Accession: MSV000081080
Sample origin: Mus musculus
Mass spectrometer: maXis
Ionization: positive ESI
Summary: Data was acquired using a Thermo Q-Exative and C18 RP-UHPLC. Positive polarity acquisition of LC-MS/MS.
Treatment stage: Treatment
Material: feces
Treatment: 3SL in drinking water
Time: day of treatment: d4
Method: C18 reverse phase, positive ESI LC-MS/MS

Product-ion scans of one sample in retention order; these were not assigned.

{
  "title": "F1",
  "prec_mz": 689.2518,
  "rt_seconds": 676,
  "ions": [[90.988,165],[343.239,165],[505.354,205],[556.388,194],[621.446,146],[686.507,162],[686.846,712],[687.179,935],[687.512,440],[689.254,1000]]
}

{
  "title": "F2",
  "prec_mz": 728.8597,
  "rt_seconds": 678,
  "ions": [[706.194,1000],[706.527,934],[706.609,74],[706.862,580],[707.199,237],[707.529,179],[725.773,80],[725.880,184],[726.208,68],[726.894,61]]
}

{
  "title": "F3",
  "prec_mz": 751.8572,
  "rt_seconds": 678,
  "ions": [[157.115,106],[380.275,102],[447.325,111],[460.327,101],[706.192,700],[706.528,1000],[706.862,864],[707.197,294],[707.536,178],[749.558,105]]
}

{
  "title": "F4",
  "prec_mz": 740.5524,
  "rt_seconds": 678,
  "ions": [[115.083,39],[117.096,62],[163.012,41],[351.248,34],[666.492,38],[720.871,76],[721.203,90],[721.543,90],[722.018,48],[740.555,1000]]
}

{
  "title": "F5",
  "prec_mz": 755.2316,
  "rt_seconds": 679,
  "ions": [[322.228,17],[389.274,24],[395.285,17],[467.338,18],[706.196,51],[706.528,71],[706.865,64],[707.202,44],[707.534,66],[755.232,1000]]
}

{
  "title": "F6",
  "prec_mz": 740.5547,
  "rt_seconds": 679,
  "ions": [[157.131,34],[351.248,32],[447.321,44],[505.372,33],[720.867,90],[721.209,32],[721.519,32],[737.035,50],[737.279,38],[740.555,1000]]
}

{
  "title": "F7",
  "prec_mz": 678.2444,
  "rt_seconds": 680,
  "ions": [[137.113,108],[380.262,85],[418.277,110],[427.299,88],[470.002,121],[489.355,85],[512.361,142],[533.366,106],[595.091,84],[678.244,1000]]
}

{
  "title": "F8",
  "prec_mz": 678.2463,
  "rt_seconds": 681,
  "ions": [[133.095,107],[144.086,105],[366.252,87],[386.930,71],[425.292,97],[425.973,60],[455.651,83],[504.358,67],[512.856,62],[678.245,1000]]
}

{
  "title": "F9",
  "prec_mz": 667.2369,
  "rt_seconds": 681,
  "ions": [[133.094,89],[468.319,102],[474.374,71],[497.351,83],[548.392,89],[629.449,83],[652.734,158],[659.134,70],[663.716,88],[667.237,1000]]
}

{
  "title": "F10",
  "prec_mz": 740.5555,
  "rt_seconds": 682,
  "ions": [[117.100,19],[409.289,16],[431.816,16],[438.312,21],[489.362,16],[491.356,16],[518.885,23],[605.441,16],[737.549,23],[740.555,1000]]
}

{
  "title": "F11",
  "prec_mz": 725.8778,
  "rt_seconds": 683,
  "ions": [[438.318,32],[496.363,34],[554.914,31],[706.192,157],[706.524,133],[706.860,118],[707.192,55],[721.551,36],[723.040,33],[725.878,1000]]
}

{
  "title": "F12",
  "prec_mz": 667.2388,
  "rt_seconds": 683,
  "ions": [[305.170,82],[436.311,76],[467.344,116],[482.846,73],[496.366,103],[525.387,72],[540.410,66],[555.892,76],[663.981,114],[667.237,1000]]
}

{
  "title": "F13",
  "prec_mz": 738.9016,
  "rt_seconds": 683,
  "ions": [[431.305,444],[460.331,510],[490.365,391],[496.366,380],[519.381,477],[547.393,397],[679.503,711],[736.538,792],[736.789,1000],[737.034,695]]
}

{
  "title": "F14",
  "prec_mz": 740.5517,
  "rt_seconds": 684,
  "ions": [[371.262,14],[389.272,17],[409.294,15],[431.304,18],[433.302,20],[438.313,22],[447.315,14],[460.329,20],[518.373,15],[740.552,1000]]
}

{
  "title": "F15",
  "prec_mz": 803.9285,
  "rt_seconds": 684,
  "ions": [[417.299,49],[525.374,58],[555.381,47],[706.524,55],[754.893,94],[755.227,129],[755.555,98],[755.904,61],[756.232,137],[803.929,1000]]
}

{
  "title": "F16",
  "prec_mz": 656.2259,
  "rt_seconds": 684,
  "ions": [[299.330,86],[352.238,150],[403.774,93],[440.677,87],[510.856,87],[562.398,187],[591.937,107],[621.545,98],[641.705,91],[656.225,1000]]
}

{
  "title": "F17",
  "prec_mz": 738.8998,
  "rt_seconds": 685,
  "ions": [[371.267,547],[380.775,453],[438.812,448],[460.331,1000],[467.339,561],[489.354,587],[496.359,493],[547.398,654],[736.780,788],[737.032,512]]
}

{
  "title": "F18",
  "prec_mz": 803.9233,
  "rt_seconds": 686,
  "ions": [[117.092,50],[468.887,43],[525.885,79],[727.038,39],[740.543,46],[754.892,48],[755.220,123],[755.559,73],[755.892,53],[803.924,1000]]
}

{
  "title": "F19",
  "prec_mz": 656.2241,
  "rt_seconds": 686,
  "ions": [[193.020,109],[323.132,80],[417.285,79],[433.788,83],[507.356,130],[539.378,88],[546.881,80],[548.377,106],[653.419,91],[656.226,1000]]
}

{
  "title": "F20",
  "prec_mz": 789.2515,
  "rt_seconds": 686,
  "ions": [[562.397,50],[605.427,49],[725.886,55],[740.216,160],[740.547,349],[740.882,200],[741.223,156],[741.547,46],[769.577,51],[789.249,1000]]
}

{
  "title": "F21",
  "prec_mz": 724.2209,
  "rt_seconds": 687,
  "ions": [[380.270,694],[389.276,938],[409.293,562],[438.313,879],[447.319,1000],[496.359,926],[496.863,602],[525.383,577],[525.882,552],[679.501,733]]
}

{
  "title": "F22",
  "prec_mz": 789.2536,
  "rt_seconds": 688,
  "ions": [[405.271,56],[475.825,60],[496.361,54],[511.366,57],[740.215,155],[740.549,272],[740.886,173],[741.216,63],[741.557,58],[789.250,1000]]
}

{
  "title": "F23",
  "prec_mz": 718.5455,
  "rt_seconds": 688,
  "ions": [[117.098,568],[175.142,528],[351.251,684],[409.289,656],[438.309,684],[438.817,534],[447.319,511],[467.335,752],[496.359,1000],[525.376,594]]
}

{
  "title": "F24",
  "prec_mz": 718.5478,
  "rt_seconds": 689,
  "ions": [[175.146,599],[186.135,583],[380.272,737],[409.290,930],[409.799,520],[438.314,799],[438.818,704],[467.342,1000],[496.357,597],[554.404,746]]
}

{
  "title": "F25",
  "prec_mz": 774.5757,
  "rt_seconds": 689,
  "ions": [[409.792,72],[424.301,46],[563.409,42],[725.542,219],[725.874,240],[726.206,229],[726.542,79],[726.881,52],[772.308,66],[774.574,1000]]
}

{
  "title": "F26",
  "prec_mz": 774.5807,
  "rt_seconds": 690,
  "ions": [[158.973,40],[453.313,42],[583.442,45],[725.543,144],[725.876,202],[726.215,269],[726.546,102],[726.887,79],[755.226,42],[774.581,1000]]
}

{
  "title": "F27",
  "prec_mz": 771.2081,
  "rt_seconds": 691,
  "ions": [[101.102,89],[395.771,103],[725.546,708],[725.880,1000],[726.115,90],[726.215,917],[726.551,393],[726.884,154],[727.548,103],[737.546,89]]
}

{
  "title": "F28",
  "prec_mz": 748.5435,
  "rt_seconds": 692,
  "ions": [[409.295,67],[725.465,65],[725.547,1000],[725.877,965],[726.213,618],[726.553,307],[726.881,97],[744.899,89],[745.223,73],[745.567,69]]
}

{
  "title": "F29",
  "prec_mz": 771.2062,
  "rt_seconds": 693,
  "ions": [[157.113,87],[409.307,78],[467.341,169],[511.371,78],[725.543,756],[725.880,1000],[726.213,464],[726.544,281],[726.890,112],[727.218,90]]
}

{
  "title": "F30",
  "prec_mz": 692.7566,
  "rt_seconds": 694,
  "ions": [[90.982,84],[144.095,118],[446.312,76],[453.326,88],[497.853,88],[526.362,117],[656.014,94],[678.479,75],[685.947,100],[692.759,1000]]
}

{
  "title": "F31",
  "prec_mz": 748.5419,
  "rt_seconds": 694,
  "ions": [[706.537,65],[725.543,615],[725.878,1000],[726.210,369],[726.547,183],[726.880,205],[727.209,82],[745.221,93],[745.565,78],[745.903,90]]
}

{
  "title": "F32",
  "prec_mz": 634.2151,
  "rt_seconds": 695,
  "ions": [[90.984,132],[158.973,227],[226.971,127],[321.200,142],[409.287,166],[409.790,124],[605.803,158],[629.254,137],[631.493,212],[634.212,1000]]
}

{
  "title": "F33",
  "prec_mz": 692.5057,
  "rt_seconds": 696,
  "ions": [[233.194,104],[331.286,104],[359.271,108],[441.978,104],[460.837,104],[482.358,145],[548.384,110],[561.896,124],[591.443,107],[692.504,1000]]
}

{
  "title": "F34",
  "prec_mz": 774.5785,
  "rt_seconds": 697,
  "ions": [[117.099,18],[215.159,29],[467.337,23],[725.546,110],[725.878,93],[726.208,90],[726.548,31],[726.883,52],[767.553,21],[774.580,1000]]
}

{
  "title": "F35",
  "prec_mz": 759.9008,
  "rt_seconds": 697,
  "ions": [[350.244,66],[402.283,73],[467.342,92],[489.358,59],[495.850,76],[554.409,62],[706.854,56],[740.214,78],[740.566,106],[759.901,1000]]
}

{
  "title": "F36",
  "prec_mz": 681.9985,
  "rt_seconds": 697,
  "ions": [[144.085,129],[158.111,141],[373.261,156],[396.273,149],[449.297,123],[511.879,117],[524.036,122],[525.391,122],[646.212,123],[681.998,1000]]
}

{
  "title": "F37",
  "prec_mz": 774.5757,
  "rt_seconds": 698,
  "ions": [[402.271,24],[409.793,27],[453.826,29],[725.536,88],[725.872,161],[726.212,73],[726.541,38],[726.876,25],[767.549,32],[774.579,1000]]
}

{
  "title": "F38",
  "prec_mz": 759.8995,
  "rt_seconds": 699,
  "ions": [[313.217,27],[331.230,32],[447.310,38],[467.336,27],[496.360,27],[576.913,31],[583.925,31],[621.462,33],[740.206,36],[759.900,1000]]
}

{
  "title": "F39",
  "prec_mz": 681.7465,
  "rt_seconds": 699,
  "ions": [[133.095,129],[374.243,136],[476.349,123],[482.845,198],[612.450,131],[613.942,146],[639.441,127],[645.463,162],[680.242,125],[681.746,1000]]
}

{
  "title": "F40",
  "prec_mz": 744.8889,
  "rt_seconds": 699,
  "ions": [[409.288,109],[409.793,132],[703.814,107],[725.540,351],[725.880,342],[725.962,121],[726.199,655],[726.542,149],[741.232,172],[744.888,1000]]
}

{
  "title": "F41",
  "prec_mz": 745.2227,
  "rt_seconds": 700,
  "ions": [[186.135,70],[389.274,58],[467.336,65],[679.510,75],[725.536,250],[725.869,294],[726.210,219],[726.539,110],[741.562,97],[745.221,1000]]
}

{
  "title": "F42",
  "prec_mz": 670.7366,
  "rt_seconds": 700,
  "ions": [[504.363,268],[523.028,276],[540.891,316],[578.393,287],[611.799,260],[621.440,274],[667.229,306],[667.437,413],[667.738,542],[670.734,1000]]
}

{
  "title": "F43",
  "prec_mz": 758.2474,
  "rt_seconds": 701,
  "ions": [[380.262,512],[402.288,604],[431.310,574],[433.296,818],[438.305,746],[460.328,495],[467.337,924],[489.346,1000],[754.889,597],[755.227,604]]
}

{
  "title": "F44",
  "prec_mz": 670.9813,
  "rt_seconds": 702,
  "ions": [[133.095,170],[163.005,150],[231.111,120],[388.261,141],[461.296,121],[504.357,131],[526.366,121],[606.415,121],[668.444,140],[670.986,1000]]
}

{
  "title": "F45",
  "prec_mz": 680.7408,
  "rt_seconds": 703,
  "ions": [[210.788,250],[315.718,262],[359.224,250],[467.835,253],[554.391,392],[620.318,253],[641.443,247],[642.439,274],[666.474,262],[680.746,1000]]
}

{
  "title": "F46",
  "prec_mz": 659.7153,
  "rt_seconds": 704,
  "ions": [[157.131,399],[374.738,443],[423.298,437],[438.296,421],[473.950,404],[479.174,415],[562.384,568],[656.493,481],[658.146,410],[659.718,1000]]
}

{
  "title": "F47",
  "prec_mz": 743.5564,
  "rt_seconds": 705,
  "ions": [[175.141,558],[313.209,492],[380.264,621],[409.286,497],[409.779,586],[438.301,835],[467.329,1000],[496.351,487],[525.374,710],[525.871,598]]
}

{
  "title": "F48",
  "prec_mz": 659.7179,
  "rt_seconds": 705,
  "ions": [[247.845,110],[390.943,105],[421.951,105],[466.326,105],[509.423,106],[512.767,105],[586.235,106],[656.207,119],[657.484,126],[659.719,1000]]
}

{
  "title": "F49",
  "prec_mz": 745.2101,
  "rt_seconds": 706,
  "ions": [[389.266,29],[409.283,26],[438.303,30],[447.317,20],[467.332,25],[496.348,30],[525.375,24],[525.877,23],[679.484,21],[745.212,1000]]
}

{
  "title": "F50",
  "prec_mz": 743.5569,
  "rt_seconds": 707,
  "ions": [[331.225,491],[380.264,504],[438.307,1000],[438.805,514],[467.334,511],[496.348,917],[679.489,550],[737.530,729],[740.209,477],[740.533,529]]
}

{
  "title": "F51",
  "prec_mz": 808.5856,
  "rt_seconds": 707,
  "ions": [[157.112,54],[463.307,67],[742.812,53],[745.207,82],[758.872,55],[759.547,136],[759.888,137],[760.217,65],[760.566,55],[808.586,1000]]
}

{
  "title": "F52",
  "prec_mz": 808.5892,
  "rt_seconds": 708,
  "ions": [[249.002,71],[562.406,84],[562.920,80],[739.772,70],[744.902,110],[759.562,70],[760.218,247],[761.244,71],[803.622,70],[808.590,1000]]
}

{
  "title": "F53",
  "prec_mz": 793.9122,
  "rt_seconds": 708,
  "ions": [[482.333,147],[540.386,150],[744.872,550],[745.214,660],[745.545,1000],[745.668,147],[745.879,397],[746.216,257],[774.892,237],[793.916,991]]
}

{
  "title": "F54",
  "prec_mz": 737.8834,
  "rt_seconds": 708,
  "ions": [[117.095,363],[380.262,1000],[409.287,473],[438.305,578],[467.329,568],[496.353,761],[505.353,406],[525.375,699],[525.881,418],[679.496,377]]
}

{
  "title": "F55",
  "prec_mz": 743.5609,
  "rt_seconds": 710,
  "ions": [[409.285,513],[438.310,589],[438.807,581],[447.313,457],[467.333,507],[496.354,1000],[505.357,934],[525.378,555],[554.400,463],[740.787,561]]
}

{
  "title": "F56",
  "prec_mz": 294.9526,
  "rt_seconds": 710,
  "ions": [[115.970,1000],[116.977,276],[117.965,626],[117.990,112],[119.960,240],[158.971,106],[217.141,118],[254.293,163],[276.199,115],[293.262,113]]
}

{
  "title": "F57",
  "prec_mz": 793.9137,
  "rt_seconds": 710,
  "ions": [[186.125,44],[525.976,50],[744.875,147],[745.206,533],[745.541,265],[745.880,155],[746.219,236],[751.542,47],[774.269,55],[793.911,1000]]
}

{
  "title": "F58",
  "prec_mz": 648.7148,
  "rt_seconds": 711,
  "ions": [[147.134,178],[278.096,140],[343.244,156],[515.105,145],[548.052,147],[596.105,171],[629.129,159],[639.735,145],[646.182,205],[648.721,1000]]
}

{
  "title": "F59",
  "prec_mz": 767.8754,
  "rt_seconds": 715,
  "ions": [[460.325,162],[744.878,707],[745.214,1000],[745.549,771],[745.876,383],[764.245,198],[764.559,395],[764.887,199],[765.213,136],[765.571,177]]
}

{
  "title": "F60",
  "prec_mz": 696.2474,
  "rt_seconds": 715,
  "ions": [[90.980,201],[312.784,229],[380.252,290],[620.426,181],[638.456,174],[680.502,251],[680.699,186],[681.489,192],[692.266,195],[696.247,1000]]
}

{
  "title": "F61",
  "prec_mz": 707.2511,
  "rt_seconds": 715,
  "ions": [[163.007,260],[462.302,274],[467.325,382],[468.826,285],[499.344,285],[509.345,264],[599.423,316],[659.698,365],[692.740,573],[707.255,1000]]
}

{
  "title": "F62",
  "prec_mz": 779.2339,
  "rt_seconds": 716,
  "ions": [[373.247,113],[380.768,93],[632.963,70],[703.403,68],[728.021,88],[729.814,68],[759.573,78],[759.876,92],[775.818,74],[779.232,1000]]
}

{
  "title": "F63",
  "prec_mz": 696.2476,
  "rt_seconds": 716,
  "ions": [[143.094,144],[302.695,177],[432.282,249],[483.829,150],[496.846,180],[598.947,144],[648.543,148],[660.210,165],[693.206,159],[696.248,1000]]
}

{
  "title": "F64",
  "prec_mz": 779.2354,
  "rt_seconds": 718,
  "ions": [[233.184,81],[373.247,72],[388.256,50],[389.269,50],[431.310,74],[467.322,54],[489.342,55],[495.845,51],[496.345,67],[779.236,1000]]
}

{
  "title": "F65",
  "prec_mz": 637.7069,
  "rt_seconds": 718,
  "ions": [[158.106,165],[165.108,161],[419.286,163],[433.141,181],[468.890,174],[483.238,163],[496.841,167],[518.371,167],[538.879,167],[637.703,1000]]
}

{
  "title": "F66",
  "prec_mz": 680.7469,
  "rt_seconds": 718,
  "ions": [[396.942,154],[402.273,143],[435.308,249],[437.829,139],[438.803,137],[505.350,150],[554.897,258],[649.241,141],[670.494,192],[680.747,1000]]
}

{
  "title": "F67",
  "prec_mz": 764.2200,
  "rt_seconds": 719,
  "ions": [[438.304,94],[467.341,91],[467.830,127],[583.413,132],[621.431,83],[738.404,89],[744.872,175],[745.208,319],[745.879,95],[764.222,1000]]
}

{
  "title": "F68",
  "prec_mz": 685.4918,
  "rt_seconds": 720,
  "ions": [[117.102,638],[289.180,569],[438.329,561],[439.794,592],[502.881,585],[513.025,646],[612.439,538],[670.746,1000],[681.566,623],[683.469,654]]
}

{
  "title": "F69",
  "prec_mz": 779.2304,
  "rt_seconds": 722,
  "ions": [[380.272,28],[409.279,33],[431.295,31],[451.314,31],[518.356,43],[605.412,33],[622.426,24],[723.509,33],[729.243,25],[779.232,1000]]
}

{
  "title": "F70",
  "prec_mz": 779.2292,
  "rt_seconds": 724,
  "ions": [[115.081,54],[306.202,42],[373.245,35],[447.303,35],[460.313,49],[467.318,42],[489.337,36],[518.866,53],[758.147,35],[779.229,1000]]
}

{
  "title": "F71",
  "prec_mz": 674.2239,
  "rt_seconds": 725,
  "ions": [[233.008,194],[238.150,155],[377.250,161],[396.289,153],[435.304,159],[438.301,220],[496.349,237],[670.251,172],[670.969,159],[674.227,1000]]
}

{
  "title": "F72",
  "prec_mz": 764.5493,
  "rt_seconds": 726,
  "ions": [[158.970,34],[313.214,34],[389.262,35],[438.299,29],[445.300,32],[447.311,42],[467.320,36],[525.370,53],[745.215,32],[764.551,1000]]
}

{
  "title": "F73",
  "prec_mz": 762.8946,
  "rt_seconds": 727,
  "ions": [[117.095,570],[186.131,701],[371.253,574],[409.276,757],[438.305,1000],[467.319,690],[496.841,873],[525.359,595],[621.447,574],[737.525,750]]
}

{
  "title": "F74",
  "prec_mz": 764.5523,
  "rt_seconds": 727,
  "ions": [[157.111,37],[313.214,31],[380.261,30],[438.301,32],[447.306,31],[467.320,30],[505.349,37],[554.397,42],[621.450,42],[764.551,1000]]
}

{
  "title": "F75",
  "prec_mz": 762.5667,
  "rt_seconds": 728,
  "ions": [[157.107,776],[186.132,643],[409.279,1000],[438.306,733],[438.799,604],[467.327,702],[496.345,855],[496.846,624],[554.387,690],[563.395,639]]
}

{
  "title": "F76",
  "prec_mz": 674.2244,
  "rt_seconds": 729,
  "ions": [[117.038,86],[409.268,171],[415.954,90],[467.829,85],[490.325,137],[525.869,84],[526.033,130],[641.989,83],[659.725,83],[674.224,1000]]
}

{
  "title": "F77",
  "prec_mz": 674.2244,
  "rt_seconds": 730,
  "ions": [[90.979,151],[343.224,149],[370.411,114],[460.301,122],[490.339,149],[496.341,128],[539.389,135],[584.912,114],[671.984,123],[674.219,1000]]
}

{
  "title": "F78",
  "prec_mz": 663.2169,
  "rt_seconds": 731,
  "ions": [[90.994,145],[158.971,214],[183.237,141],[345.257,155],[468.815,143],[577.407,208],[621.409,167],[659.730,212],[660.895,159],[663.220,1000]]
}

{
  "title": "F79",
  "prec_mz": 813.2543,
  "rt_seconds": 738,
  "ions": [[223.821,133],[409.782,116],[411.180,114],[764.212,203],[764.340,137],[764.547,362],[764.889,365],[765.328,121],[765.553,199],[813.251,1000]]
}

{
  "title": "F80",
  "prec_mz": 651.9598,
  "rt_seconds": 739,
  "ions": [[94.072,160],[156.029,156],[195.056,147],[337.226,151],[444.875,158],[445.987,147],[575.457,177],[585.414,153],[621.436,170],[651.965,1000]]
}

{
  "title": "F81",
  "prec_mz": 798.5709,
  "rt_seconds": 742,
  "ions": [[158.974,74],[237.159,60],[453.326,63],[467.315,58],[488.347,58],[489.334,58],[518.860,61],[545.874,64],[732.763,68],[798.579,1000]]
}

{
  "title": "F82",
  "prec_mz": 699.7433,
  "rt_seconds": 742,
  "ions": [[158.969,150],[230.992,141],[294.949,194],[406.922,133],[429.298,135],[475.339,162],[482.369,131],[642.404,145],[663.211,138],[699.743,1000]]
}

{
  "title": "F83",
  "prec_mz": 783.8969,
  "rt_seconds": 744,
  "ions": [[380.256,89],[409.278,142],[464.657,90],[525.355,91],[612.471,98],[680.488,110],[764.207,105],[764.545,124],[780.298,87],[783.898,1000]]
}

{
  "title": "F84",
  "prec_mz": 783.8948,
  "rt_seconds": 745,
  "ions": [[157.107,69],[380.242,68],[467.828,82],[496.355,119],[496.842,107],[525.359,73],[710.774,67],[764.235,81],[764.559,93],[783.897,1000]]
}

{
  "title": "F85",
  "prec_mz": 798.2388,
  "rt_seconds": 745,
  "ions": [[215.158,115],[439.801,109],[459.371,99],[467.356,95],[496.838,108],[518.354,140],[584.411,113],[758.259,99],[794.214,96],[798.240,1000]]
}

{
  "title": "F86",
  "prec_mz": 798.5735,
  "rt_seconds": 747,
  "ions": [[223.811,89],[229.160,74],[295.713,75],[313.215,109],[380.258,76],[480.328,79],[489.833,127],[495.037,76],[639.431,75],[798.574,1000]]
}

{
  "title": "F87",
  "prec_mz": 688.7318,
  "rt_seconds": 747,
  "ions": [[148.987,131],[158.096,161],[221.015,161],[248.822,150],[291.021,137],[325.242,137],[518.015,146],[562.381,131],[598.149,144],[688.729,1000]]
}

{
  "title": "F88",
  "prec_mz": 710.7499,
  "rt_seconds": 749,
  "ions": [[393.226,186],[415.945,170],[416.281,168],[416.943,166],[494.131,179],[619.428,170],[651.448,212],[681.521,190],[707.007,170],[710.748,1000]]
}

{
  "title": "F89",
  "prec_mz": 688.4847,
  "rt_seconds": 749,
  "ions": [[89.065,185],[351.229,185],[374.250,183],[403.251,236],[545.705,197],[642.467,187],[652.036,200],[666.127,190],[685.477,217],[688.480,1000]]
}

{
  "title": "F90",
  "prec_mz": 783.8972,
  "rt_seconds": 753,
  "ions": [[157.108,43],[351.242,46],[389.264,35],[409.276,40],[438.296,42],[467.328,52],[583.412,41],[747.531,47],[781.402,36],[783.899,1000]]
}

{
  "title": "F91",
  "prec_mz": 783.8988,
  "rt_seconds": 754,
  "ions": [[331.221,28],[380.266,32],[380.757,41],[409.778,40],[438.802,39],[467.323,47],[488.381,30],[496.853,28],[679.490,34],[783.898,1000]]
}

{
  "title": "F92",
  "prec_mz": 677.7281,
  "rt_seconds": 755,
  "ions": [[288.227,158],[328.247,179],[366.246,165],[431.301,154],[464.984,162],[569.386,183],[589.851,162],[604.986,154],[659.444,158],[677.729,1000]]
}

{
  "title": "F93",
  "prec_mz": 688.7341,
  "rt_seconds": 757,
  "ions": [[102.067,89],[201.144,103],[438.295,125],[461.300,105],[467.808,90],[550.699,90],[684.498,102],[686.493,115],[686.826,93],[688.735,1000]]
}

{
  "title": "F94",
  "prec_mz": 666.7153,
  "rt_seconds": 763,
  "ions": [[99.082,248],[158.968,371],[249.176,235],[343.226,238],[373.245,231],[381.238,231],[395.073,242],[438.353,231],[564.384,235],[666.716,1000]]
}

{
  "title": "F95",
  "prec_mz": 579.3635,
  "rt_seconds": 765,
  "ions": [[99.117,100],[179.992,97],[183.107,97],[327.236,269],[337.187,95],[343.229,177],[373.252,127],[505.569,95],[554.412,115],[579.368,1000]]
}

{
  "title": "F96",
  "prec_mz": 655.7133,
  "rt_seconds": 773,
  "ions": [[164.019,157],[226.917,124],[326.217,114],[382.921,170],[389.265,124],[409.767,122],[503.836,124],[555.372,114],[640.646,124],[655.710,1000]]
}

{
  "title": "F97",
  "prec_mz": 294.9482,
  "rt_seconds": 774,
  "ions": [[78.931,112],[98.961,168],[115.967,1000],[117.962,406],[119.959,150],[133.978,270],[145.079,106],[158.971,142],[164.159,115],[229.965,211]]
}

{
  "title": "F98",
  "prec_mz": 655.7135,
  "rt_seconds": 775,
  "ions": [[153.018,196],[255.066,199],[331.223,180],[405.284,207],[438.307,232],[518.371,202],[570.389,185],[579.044,240],[650.444,196],[655.711,1000]]
}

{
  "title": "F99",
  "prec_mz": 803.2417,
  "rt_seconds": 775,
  "ions": [[157.110,84],[158.968,64],[305.877,63],[409.277,97],[447.313,70],[473.080,77],[584.924,64],[790.067,69],[801.052,67],[803.246,1000]]
}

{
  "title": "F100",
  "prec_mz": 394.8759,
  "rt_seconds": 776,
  "ions": [[90.979,181],[111.084,178],[158.968,1000],[162.997,181],[182.194,223],[206.125,173],[226.959,282],[305.224,173],[349.261,277],[393.238,242]]
}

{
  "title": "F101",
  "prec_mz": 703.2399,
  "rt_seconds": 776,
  "ions": [[180.112,181],[206.907,220],[226.956,275],[255.082,174],[534.936,185],[554.904,172],[569.896,231],[699.552,174],[701.472,181],[703.246,1000]]
}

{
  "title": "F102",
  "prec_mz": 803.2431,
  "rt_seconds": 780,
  "ions": [[108.086,135],[170.213,132],[215.152,126],[247.838,137],[295.170,121],[302.213,135],[438.789,139],[496.351,188],[583.398,164],[803.243,1000]]
}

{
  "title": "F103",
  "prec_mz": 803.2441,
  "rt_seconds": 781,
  "ions": [[117.094,99],[175.155,100],[293.213,99],[391.292,111],[467.822,179],[505.357,127],[519.685,98],[613.442,111],[778.438,99],[803.242,1000]]
}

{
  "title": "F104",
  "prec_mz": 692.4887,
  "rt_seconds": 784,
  "ions": [[221.013,164],[343.249,128],[351.734,193],[359.245,126],[367.905,140],[432.271,126],[447.304,133],[473.686,135],[504.336,128],[692.487,1000]]
}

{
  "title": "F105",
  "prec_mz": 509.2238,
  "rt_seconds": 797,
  "ions": [[90.958,101],[90.977,110],[163.005,125],[255.067,114],[300.898,106],[327.236,1000],[343.117,107],[343.231,151],[373.248,112],[444.185,114]]
}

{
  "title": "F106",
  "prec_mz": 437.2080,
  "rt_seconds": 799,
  "ions": [[74.068,137],[153.978,144],[158.970,144],[163.000,369],[247.066,156],[325.224,308],[327.234,183],[371.252,142],[376.194,158],[437.209,1000]]
}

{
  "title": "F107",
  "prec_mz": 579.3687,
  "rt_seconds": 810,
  "ions": [[165.026,106],[175.005,112],[227.094,106],[235.102,114],[327.239,190],[327.277,109],[373.240,146],[411.261,112],[443.166,119],[579.366,1000]]
}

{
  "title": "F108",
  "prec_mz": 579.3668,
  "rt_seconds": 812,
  "ions": [[140.045,114],[173.022,107],[212.055,107],[324.116,132],[325.234,129],[327.236,279],[341.220,105],[373.238,130],[443.155,112],[579.367,1000]]
}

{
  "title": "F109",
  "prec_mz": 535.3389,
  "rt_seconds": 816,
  "ions": [[162.982,95],[163.007,107],[199.070,86],[215.035,105],[233.083,121],[243.122,99],[449.243,99],[457.272,82],[532.406,89],[535.338,1000]]
}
